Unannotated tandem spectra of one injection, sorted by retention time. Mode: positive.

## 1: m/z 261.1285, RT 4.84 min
No.          ProductMz    Rel. Int.
======================================
1            105.0725     241
2            113.0373     253
3            120.0802     955
4            131.0497     377
5            139.0748     233
6            195.1361     265
7            212.8961     237
8            216.1407     506
9            231.0723     265
10           233.1629     999
11           245.0863     253
12           246.1468     269
13           247.1344     241
14           261.1273     935

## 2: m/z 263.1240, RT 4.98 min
No.          ProductMz    Rel. Int.
======================================
1            107.0706     123
2            120.0776     151
3            155.0860     110
4            173.0804     125
5            173.1040     112
6            176.0729     105
7            178.9419     118
8            179.9630     161
9            205.9807     146
10           225.9906     116
11           230.0598     106
12           233.1613     103
13           261.1301     237
14           263.1241     999

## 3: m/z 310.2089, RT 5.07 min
No.          ProductMz    Rel. Int.
======================================
1            149.0147     46
2            162.9171     44
3            250.1769     999
4            251.1835     108
5            252.0739     43
6            252.1864     57
7            253.1842     40
8            310.2082     218

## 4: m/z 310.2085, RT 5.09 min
No.          ProductMz    Rel. Int.
======================================
1            97.0632      79
2            123.0730     78
3            151.0508     280
4            179.0431     327
5            198.8567     68
6            202.0747     75
7            231.0902     68
8            248.1145     80
9            250.1761     999
10           251.1818     126
11           260.1606     94
12           263.0803     78
13           267.1277     76
14           310.2101     109

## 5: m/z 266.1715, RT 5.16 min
No.          ProductMz    Rel. Int.
======================================
1            149.0828     189
2            154.0316     182
3            165.0228     204
4            169.9863     301
5            185.9362     215
6            213.1253     219
7            221.1075     286
8            227.1138     197
9            237.0346     186
10           239.1649     215
11           240.0553     193
12           258.9165     223
13           264.1887     186
14           266.1725     999

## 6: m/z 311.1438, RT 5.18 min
No.          ProductMz    Rel. Int.
======================================
1            180.0834     182
2            196.0712     139
3            206.0809     302
4            207.0884     433
5            234.0829     161
6            255.0147     174
7            257.0880     150
8            263.0816     999
9            264.0855     373
10           265.0888     144
11           281.0907     291
12           291.0732     424
13           292.1080     137
14           309.0856     990

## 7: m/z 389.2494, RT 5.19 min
No.          ProductMz    Rel. Int.
======================================
1            160.9222     109
2            171.0884     97
3            189.1606     97
4            239.9475     92
5            243.1178     102
6            257.1551     119
7            276.0190     92
8            283.0063     109
9            336.0249     114
10           346.1473     105
11           349.0118     129
12           359.1539     97
13           372.1874     102
14           389.2512     999

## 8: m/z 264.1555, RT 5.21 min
No.          ProductMz    Rel. Int.
======================================
1            132.0701     98
2            136.0752     117
3            147.9575     117
4            174.9919     149
5            179.9604     108
6            192.0458     101
7            194.9916     98
8            201.1062     108
9            219.0880     99
10           228.9293     115
11           229.0588     105
12           253.0926     105
13           262.1397     188
14           264.1562     999

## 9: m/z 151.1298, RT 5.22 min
No.          ProductMz    Rel. Int.
======================================
1            91.0525      44
2            107.0738     45
3            110.0045     45
4            118.0784     48
5            119.0397     48
6            120.0806     138
7            121.0905     47
8            131.0497     48
9            132.0048     68
10           134.0961     374
11           134.9446     47
12           135.1038     999
13           136.1071     120
14           151.1322     222

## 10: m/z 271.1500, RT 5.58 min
No.          ProductMz    Rel. Int.
======================================
1            110.0964     110
2            127.0099     99
3            129.0524     115
4            193.9774     120
5            206.1637     96
6            208.0053     89
7            211.1642     89
8            212.9949     118
9            228.1908     104
10           229.1806     169
11           253.9261     96
12           254.0910     94
13           258.0880     92
14           271.1494     999

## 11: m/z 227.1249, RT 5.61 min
No.          ProductMz    Rel. Int.
======================================
1            149.1000     104
2            154.0741     102
3            156.0567     143
4            156.0841     104
5            163.9433     104
6            168.1388     95
7            175.1447     128
8            181.0972     119
9            183.0278     130
10           194.1477     106
11           201.0520     145
12           209.0773     160
13           225.1538     139
14           227.1242     999

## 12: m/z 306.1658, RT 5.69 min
No.          ProductMz    Rel. Int.
======================================
1            108.0800     144
2            144.0951     149
3            170.0046     123
4            181.0112     155
5            181.0327     121
6            184.9904     125
7            188.9117     202
8            208.0052     129
9            216.0497     149
10           219.9963     138
11           221.0100     127
12           226.0775     140
13           257.0084     202
14           306.1634     999

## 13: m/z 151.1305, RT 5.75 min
No.          ProductMz    Rel. Int.
======================================
1            103.0508     49
2            106.0762     43
3            107.0719     56
4            120.0791     126
5            121.0862     40
6            122.0925     43
7            132.0027     63
8            134.0956     486
9            135.1038     999
10           136.1078     238
11           139.0138     48
12           149.1218     48
13           151.1306     210

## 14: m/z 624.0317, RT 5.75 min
No.          ProductMz    Rel. Int.
======================================
1            269.9345     42
2            331.9553     52
3            393.9705     65
4            413.9766     43
5            455.9860     49
6            475.9945     59
7            477.9898     83
8            540.0059     128
9            622.0300     999

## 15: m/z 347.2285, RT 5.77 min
No.          ProductMz    Rel. Int.
======================================
1            100.0736     108
2            135.0024     82
3            148.0350     102
4            156.0865     129
5            158.0595     95
6            207.9191     114
7            229.0708     110
8            230.0569     98
9            243.1118     93
10           267.1864     89
11           283.1035     93
12           307.0609     102
13           327.0778     84
14           347.2274     999

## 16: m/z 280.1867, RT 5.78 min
No.          ProductMz    Rel. Int.
======================================
1            105.0680     134
2            137.1009     134
3            145.1027     124
4            146.9280     130
5            170.9895     143
6            186.8657     128
7            202.9699     138
8            213.9195     268
9            215.1088     151
10           216.9429     130
11           217.9760     128
12           223.1246     128
13           243.1253     194
14           280.1853     999

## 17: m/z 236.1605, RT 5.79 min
No.          ProductMz    Rel. Int.
======================================
1            101.9579     102
2            120.9735     150
3            144.0402     118
4            147.0100     102
5            176.1126     110
6            176.9932     104
7            178.0459     126
8            200.0993     104
9            202.0522     138
10           209.0283     110
11           211.0243     114
12           212.9425     108
13           232.8485     114
14           236.1597     999

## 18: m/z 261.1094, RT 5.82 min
No.          ProductMz    Rel. Int.
======================================
1            112.9886     55
2            115.0521     54
3            133.0646     77
4            147.1138     70
5            174.9977     56
6            186.0450     52
7            187.0344     55
8            189.0458     61
9            218.9787     61
10           220.9006     76
11           245.1361     73
12           250.9347     53
13           259.1307     53
14           261.1106     999

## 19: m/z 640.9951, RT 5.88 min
No.          ProductMz    Rel. Int.
======================================
1            190.1172     840
2            227.1740     624
3            241.1513     715
4            242.1042     738
5            422.4857     818
6            529.4644     999
7            552.9979     659
8            556.4432     863
9            566.9617     693
10           567.6207     624
11           593.4417     659
12           604.6354     681
13           638.1752     704
14           640.9988     659

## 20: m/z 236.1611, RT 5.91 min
No.          ProductMz    Rel. Int.
======================================
1            101.9458     105
2            109.0339     135
3            113.0944     101
4            130.9990     94
5            137.9622     107
6            153.0013     135
7            154.9597     101
8            162.0351     115
9            189.0868     88
10           191.1394     104
11           192.9349     104
12           208.1459     101
13           218.0905     88
14           236.1611     999

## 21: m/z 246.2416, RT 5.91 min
No.          ProductMz    Rel. Int.
======================================
1            106.0864     193
2            132.9292     85
3            150.0321     99
4            155.0638     99
5            156.0815     87
6            168.0794     96
7            172.1130     105
8            180.1233     97
9            190.9936     87
10           198.9017     87
11           198.9972     101
12           202.0748     110
13           217.1158     92
14           246.2415     999

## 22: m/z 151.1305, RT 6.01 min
No.          ProductMz    Rel. Int.
======================================
1            90.9766      46
2            104.0454     43
3            105.0538     51
4            106.0618     50
5            107.0768     41
6            120.0820     156
7            128.0212     41
8            132.0175     46
9            134.0958     431
10           135.1035     999
11           136.1077     131
12           151.1311     180

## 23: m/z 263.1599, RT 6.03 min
No.          ProductMz    Rel. Int.
======================================
1            135.0811     59
2            159.1248     90
3            167.9866     83
4            168.9295     77
5            178.9847     62
6            211.0128     67
7            214.9425     74
8            215.1643     80
9            220.9341     77
10           223.0593     61
11           240.9939     57
12           261.1110     137
13           261.1321     251
14           263.1613     999

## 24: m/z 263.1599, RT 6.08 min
No.          ProductMz    Rel. Int.
======================================
1            100.0670     104
2            123.0797     83
3            149.0295     99
4            162.0858     91
5            175.9331     102
6            178.1201     82
7            206.0466     82
8            214.2195     85
9            215.0534     86
10           223.9102     86
11           226.1823     85
12           229.0378     98
13           261.1312     237
14           263.1618     999

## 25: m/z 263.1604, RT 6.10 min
No.          ProductMz    Rel. Int.
======================================
1            131.9741     87
2            152.0574     105
3            176.9641     99
4            195.9683     100
5            207.1021     115
6            216.9224     97
7            218.1082     90
8            231.0875     122
9            232.9731     99
10           239.9445     97
11           255.9981     82
12           258.9489     115
13           261.1268     316
14           263.1598     999

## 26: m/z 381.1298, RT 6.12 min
No.          ProductMz    Rel. Int.
======================================
1            113.0711     137
2            186.9718     170
3            203.0605     151
4            220.9271     137
5            275.1369     156
6            284.1157     163
7            287.9090     156
8            319.2248     146
9            331.2120     149
10           336.9157     151
11           339.1148     156
12           361.0188     146
13           365.9972     159
14           381.1307     999

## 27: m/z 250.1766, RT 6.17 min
No.          ProductMz    Rel. Int.
======================================
1            118.0710     108
2            137.0892     114
3            141.0651     110
4            145.9694     123
5            162.9382     108
6            167.0257     125
7            168.9268     145
8            179.0671     127
9            181.0380     132
10           209.0685     134
11           218.0376     110
12           223.1067     149
13           224.9417     114
14           250.1755     999

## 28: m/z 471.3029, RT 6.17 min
No.          ProductMz    Rel. Int.
======================================
1            102.0920     464
2            105.0680     90
3            124.1174     91
4            128.1068     100
5            167.0077     100
6            207.1105     121
7            210.1924     90
8            293.0784     124
9            339.2210     142
10           365.1675     90
11           392.1923     113
12           424.2876     100
13           438.4946     113
14           471.3065     999

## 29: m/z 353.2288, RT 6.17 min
No.          ProductMz    Rel. Int.
======================================
1            147.0389     85
2            182.0516     89
3            220.9478     82
4            235.1806     86
5            269.0112     106
6            272.8900     84
7            305.0101     80
8            308.0870     85
9            312.1948     103
10           330.9186     106
11           331.0091     84
12           351.1842     102
13           351.2122     148
14           353.2266     999

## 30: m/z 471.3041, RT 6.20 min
No.          ProductMz    Rel. Int.
======================================
1            102.0920     226
2            123.1154     119
3            125.0949     124
4            202.9329     126
5            215.0970     156
6            235.0921     115
7            257.0339     135
8            290.0675     111
9            320.0218     150
10           322.6905     147
11           325.1549     122
12           354.2328     124
13           413.1859     113
14           471.3046     999

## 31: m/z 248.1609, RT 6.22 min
No.          ProductMz    Rel. Int.
======================================
1            151.9985     103
2            161.0738     111
3            166.9409     103
4            175.9119     107
5            179.0005     118
6            184.9769     107
7            187.1181     268
8            207.0419     122
9            225.1298     127
10           228.9623     120
11           229.1183     107
12           229.1581     122
13           237.0553     118
14           248.1613     999

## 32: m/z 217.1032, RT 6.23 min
No.          ProductMz    Rel. Int.
======================================
1            87.0226      162
2            108.9965     149
3            109.0989     173
4            124.0731     151
5            125.0704     146
6            131.9580     192
7            133.9286     302
8            134.9327     146
9            151.1494     188
10           157.0697     170
11           163.0983     153
12           189.0457     160
13           193.0123     151
14           217.1024     999

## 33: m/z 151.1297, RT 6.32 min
No.          ProductMz    Rel. Int.
======================================
1            119.0613     44
2            120.0821     134
3            121.0822     78
4            122.0940     44
5            129.0659     40
6            133.0921     47
7            134.0961     422
8            135.0370     41
9            135.1034     999
10           136.1076     144
11           137.1125     45
12           148.1120     68
13           151.1310     270

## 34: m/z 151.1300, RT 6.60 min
No.          ProductMz    Rel. Int.
======================================
1            108.9902     41
2            116.9297     53
3            120.0809     117
4            121.0873     48
5            132.0037     129
6            134.0956     492
7            135.1031     999
8            136.1044     163
9            151.1299     360

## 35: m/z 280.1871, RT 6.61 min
No.          ProductMz    Rel. Int.
======================================
1            117.0696     96
2            157.0477     108
3            198.9465     96
4            204.9451     93
5            215.0619     140
6            216.9398     95
7            219.1056     96
8            235.0889     89
9            235.1225     156
10           236.0940     93
11           241.0408     83
12           254.9830     88
13           274.9420     102
14           280.1879     999

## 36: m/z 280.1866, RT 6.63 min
No.          ProductMz    Rel. Int.
======================================
1            119.0491     67
2            140.0434     83
3            145.0355     78
4            149.1339     69
5            160.9828     67
6            161.0636     71
7            185.0689     69
8            201.0801     107
9            232.0716     85
10           235.1988     71
11           238.1965     73
12           244.8898     79
13           278.1612     73
14           280.1867     999

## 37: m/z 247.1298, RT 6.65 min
No.          ProductMz    Rel. Int.
======================================
1            107.0855     445
2            151.0871     445
3            172.9469     485
4            173.1118     435
5            180.9871     683
6            181.0942     495
7            193.1505     574
8            201.0745     504
9            204.9252     544
10           205.0962     633
11           209.9962     673
12           212.9860     504
13           227.1470     544
14           247.1283     999

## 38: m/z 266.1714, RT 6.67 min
No.          ProductMz    Rel. Int.
======================================
1            105.0721     133
2            146.0584     98
3            158.9250     98
4            163.0043     98
5            171.0520     105
6            203.1371     96
7            211.0820     111
8            211.1486     115
9            216.0701     137
10           219.0968     92
11           237.1115     115
12           250.1719     176
13           254.1099     113
14           266.1718     999

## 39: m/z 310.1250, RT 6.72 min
No.          ProductMz    Rel. Int.
======================================
1            123.1233     295
2            127.0368     156
3            141.0135     780
4            186.0721     142
5            188.9199     137
6            212.0228     153
7            246.9780     142
8            263.1234     999
9            266.1322     186
10           280.2943     139
11           281.1112     153
12           285.1633     144
13           290.9868     139
14           310.1247     990

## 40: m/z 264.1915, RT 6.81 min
No.          ProductMz    Rel. Int.
======================================
1            155.9747     128
2            179.9551     101
3            182.9955     94
4            184.9418     112
5            185.0771     101
6            199.1011     110
7            201.0887     117
8            202.1315     94
9            206.0694     98
10           206.8902     99
11           209.9646     125
12           234.0527     98
13           262.1775     110
14           264.1909     999

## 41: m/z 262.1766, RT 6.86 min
No.          ProductMz    Rel. Int.
======================================
1            112.9167     34
2            119.0505     32
3            133.9684     32
4            134.9538     36
5            143.9948     33
6            158.0270     39
7            165.9678     46
8            183.0251     40
9            183.9849     37
10           185.1340     34
11           207.8904     43
12           211.1428     33
13           249.1629     36
14           262.1764     999

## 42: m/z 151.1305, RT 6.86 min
No.          ProductMz    Rel. Int.
======================================
1            94.0744      43
2            106.0665     63
3            120.0820     169
4            134.0951     342
5            135.1033     999
6            136.1071     156
7            149.1145     43
8            151.1300     307

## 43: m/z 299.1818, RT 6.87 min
No.          ProductMz    Rel. Int.
======================================
1            98.9756      57
2            108.0945     52
3            111.0800     53
4            149.1315     53
5            150.0882     52
6            176.9376     53
7            212.9309     54
8            232.0505     62
9            248.2370     89
10           255.0627     54
11           257.2458     173
12           276.8993     52
13           281.2080     58
14           299.1818     999

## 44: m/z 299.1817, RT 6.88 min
No.          ProductMz    Rel. Int.
======================================
1            139.0091     65
2            172.9444     57
3            175.0340     58
4            189.0896     62
5            195.1667     67
6            208.9420     60
7            224.9477     58
8            229.2004     57
9            257.2454     109
10           265.2491     81
11           276.2671     59
12           279.1776     63
13           297.2435     64
14           299.1805     999

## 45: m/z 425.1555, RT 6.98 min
No.          ProductMz    Rel. Int.
======================================
1            138.1072     119
2            165.9704     112
3            211.1689     110
4            254.9260     105
5            275.1007     126
6            286.0918     154
7            318.0029     124
8            318.9121     105
9            369.1529     105
10           372.0609     115
11           376.8673     103
12           377.1185     107
13           401.1866     103
14           425.1546     999

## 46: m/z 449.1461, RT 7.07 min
No.          ProductMz    Rel. Int.
======================================
1            91.0557      91
2            107.0459     79
3            147.1171     81
4            151.9936     78
5            159.0756     75
6            163.0123     92
7            193.1505     89
8            203.0237     73
9            227.0516     78
10           337.0233     350
11           338.0295     72
12           393.0835     999
13           394.0910     154
14           449.1469     172

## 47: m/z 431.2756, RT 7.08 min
No.          ProductMz    Rel. Int.
======================================
1            135.1249     84
2            170.0842     68
3            170.1473     58
4            259.1249     66
5            268.9721     77
6            308.6847     60
7            342.1157     72
8            343.1509     60
9            374.2291     70
10           378.9951     73
11           398.1188     67
12           400.1292     69
13           429.1942     60
14           431.2758     999

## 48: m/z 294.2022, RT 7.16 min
No.          ProductMz    Rel. Int.
======================================
1            119.9665     73
2            123.1216     60
3            145.0211     68
4            149.1315     73
5            189.1689     71
6            235.1684     62
7            236.8929     62
8            242.0763     73
9            244.0746     71
10           250.0527     59
11           259.9938     84
12           275.1864     59
13           292.1874     77
14           294.2033     999

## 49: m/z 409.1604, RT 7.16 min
No.          ProductMz    Rel. Int.
======================================
1            143.0863     109
2            196.1701     109
3            228.9804     127
4            243.2017     114
5            270.9177     110
6            274.0815     114
7            317.1409     109
8            327.9638     114
9            341.2365     116
10           342.1489     110
11           347.0292     107
12           366.1533     109
13           406.3132     119
14           409.1609     999

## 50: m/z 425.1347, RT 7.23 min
No.          ProductMz    Rel. Int.
======================================
1            95.0882      141
2            157.0129     139
3            162.1365     168
4            175.1499     139
5            180.9470     186
6            188.1193     184
7            213.0936     168
8            281.0979     159
9            310.1692     159
10           331.2158     134
11           334.9643     145
12           364.4265     154
13           401.2025     168
14           425.1338     999

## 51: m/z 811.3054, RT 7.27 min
No.          ProductMz    Rel. Int.
======================================
1            133.0807     51
2            250.1566     54
3            301.0296     51
4            310.1025     55
5            369.1605     58
6            410.1623     51
7            424.1361     58
8            425.1360     999
9            426.1391     372
10           427.1385     204
11           460.9166     57
12           534.2380     52
13           569.1819     53
14           615.3067     53

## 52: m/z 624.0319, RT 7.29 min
No.          ProductMz    Rel. Int.
======================================
1            393.9686     64
2            415.9711     51
3            455.9879     45
4            475.9921     49
5            477.9883     77
6            540.0045     180
7            558.0171     50
8            622.0292     999

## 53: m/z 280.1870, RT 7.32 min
No.          ProductMz    Rel. Int.
======================================
1            109.1004     120
2            149.0950     116
3            162.0046     104
4            166.9460     111
5            174.9076     106
6            219.0614     104
7            228.9563     122
8            233.0732     179
9            234.0618     129
10           245.9780     111
11           252.9532     109
12           253.2223     106
13           277.1774     122
14           280.1874     999

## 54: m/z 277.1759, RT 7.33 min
No.          ProductMz    Rel. Int.
======================================
1            161.1319     93
2            163.0246     160
3            171.1352     98
4            185.9282     95
5            189.0894     85
6            191.0898     113
7            202.9499     106
8            209.0081     93
9            212.9424     130
10           237.1441     99
11           237.9201     87
12           247.1312     95
13           261.1310     98
14           277.1771     999

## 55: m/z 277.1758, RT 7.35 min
No.          ProductMz    Rel. Int.
======================================
1            109.9773     132
2            129.9583     148
3            131.0474     166
4            145.0115     152
5            146.0824     145
6            212.9454     200
7            220.0346     136
8            225.1357     150
9            229.0557     157
10           230.9572     143
11           235.1287     213
12           255.1738     154
13           259.0960     136
14           277.1766     999

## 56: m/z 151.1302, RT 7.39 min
No.          ProductMz    Rel. Int.
======================================
1            120.0809     89
2            134.0968     302
3            135.1039     999
4            136.1069     102
5            151.1311     138

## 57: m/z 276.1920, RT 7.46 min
No.          ProductMz    Rel. Int.
======================================
1            117.0719     119
2            140.9163     101
3            179.8911     135
4            186.9337     104
5            193.9979     128
6            194.9396     130
7            197.1290     124
8            213.9224     106
9            220.0760     119
10           222.9433     115
11           233.0794     106
12           237.8865     148
13           247.1282     106
14           276.1920     999

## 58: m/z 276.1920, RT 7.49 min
No.          ProductMz    Rel. Int.
======================================
1            105.0741     62
2            149.0950     60
3            155.9572     71
4            165.0153     70
5            176.9747     83
6            179.0512     62
7            189.1116     77
8            194.9360     72
9            209.9876     62
10           219.1056     70
11           235.1776     70
12           236.1461     65
13           260.9929     64
14           276.1931     999

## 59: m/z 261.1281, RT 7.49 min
No.          ProductMz    Rel. Int.
======================================
1            101.9519     121
2            103.9551     103
3            130.0650     126
4            134.9376     113
5            136.0241     90
6            136.0705     98
7            141.0179     113
8            159.1096     93
9            217.0748     113
10           230.1021     95
11           249.0278     139
12           251.2311     93
13           259.1627     217
14           261.1290     999

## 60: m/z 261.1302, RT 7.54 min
No.          ProductMz    Rel. Int.
======================================
1            97.9704      139
2            122.9715     141
3            125.9869     106
4            155.1009     127
5            162.9382     111
6            162.9789     130
7            164.9795     141
8            170.0773     146
9            213.9485     116
10           215.1408     136
11           225.9877     109
12           246.0905     132
13           248.1241     120
14           261.1328     999

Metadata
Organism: Streptococcus mitis
MS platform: maXis
This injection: material: biofilm extract
Title: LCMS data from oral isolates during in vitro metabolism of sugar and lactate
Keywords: oral bacteria
